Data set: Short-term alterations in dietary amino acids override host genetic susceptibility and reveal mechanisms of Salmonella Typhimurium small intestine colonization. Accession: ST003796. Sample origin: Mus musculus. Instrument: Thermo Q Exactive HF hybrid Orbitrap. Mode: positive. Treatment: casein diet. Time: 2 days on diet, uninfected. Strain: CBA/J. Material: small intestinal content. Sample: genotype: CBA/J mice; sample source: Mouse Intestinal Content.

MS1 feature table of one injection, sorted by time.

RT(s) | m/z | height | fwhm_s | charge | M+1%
303 | 532.2938 | 5.7e5 | 8 | - | -
303 | 578.2969 | 3.2e5 | 6 | - | -
304 | 141.0658 | 4.0e5 | 6 | - | -
304 | 302.1498 | 1.3e6 | 6 | - | -
304 | 112.0504 | 1.2e6 | 2 | - | -
304 | 576.2575 | 3.3e5 | 7 | 1 | 28
305 | 281.1495 | 1.6e6 | 4 | 1 | 14
305 | 447.2023 | 3.3e5 | 6 | 1 | 21
305 | 249.1267 | 3.1e6 | 2 | 1 | 11
305 | 112.0504 | 1.7e6 | 2 | 1 | 5
305 | 244.0928 | 1.5e6 | 2 | - | -
305 | 296.1491 | 4.1e5 | 4 | - | -
305 | 553.3343 | 1.7e6 | 9 | 1 | 27
305 | 685.3700 | 4.0e5 | 6 | - | -
305 | 271.1085 | 3.4e5 | 4 | - | -
306 | 549.3203 | 2.5e6 | 7 | 1 | 29
306 | 87.1002 | 1.3e6 | 2 | - | -
306 | 575.3163 | 8.2e5 | 7 | 1 | 32
307 | 176.0658 | 4.0e5 | 9 | 1 | 10
307 | 266.0746 | 9.5e5 | 5 | 1 | 12
307 | 74.0964 | 3.4e6 | 1 | - | -
307 | 600.2914 | 1.2e6 | 20 | - | -
307 | 654.8348 | 5.2e5 | 4 | 2 | 78
307 | 487.1782 | 3.4e5 | 4 | - | -
307 | 312.1916 | 3.4e5 | 9 | - | -
308 | 104.1071 | 6.2e5 | 3 | - | -
308 | 601.2951 | 4.0e5 | 22 | 1 | 27
308 | 118.0862 | 9.1e5 | 6 | - | -
308 | 254.1685 | 3.6e5 | 3 | - | -
309 | 229.1547 | 1.6e6 | 6 | - | -
309 | 102.1278 | 5.4e5 | 22 | - | -
310 | 255.1586 | 1.3e6 | 7 | 1 | 12
310 | 195.1129 | 7.0e5 | 7 | 1 | 12
310 | 229.1548 | 2.1e6 | 1 | - | -
310 | 92.0372 | 5.9e5 | 29 | - | -
311 | 494.8115 | 5.4e5 | 8 | 1 | 12
311 | 532.3339 | 5.0e5 | 5 | 1 | 25
312 | 613.2729 | 3.5e5 | 5 | - | -
312 | 613.2622 | 7.3e5 | 6 | 1 | 34
312 | 514.3026 | 3.9e5 | 5 | 1 | 15
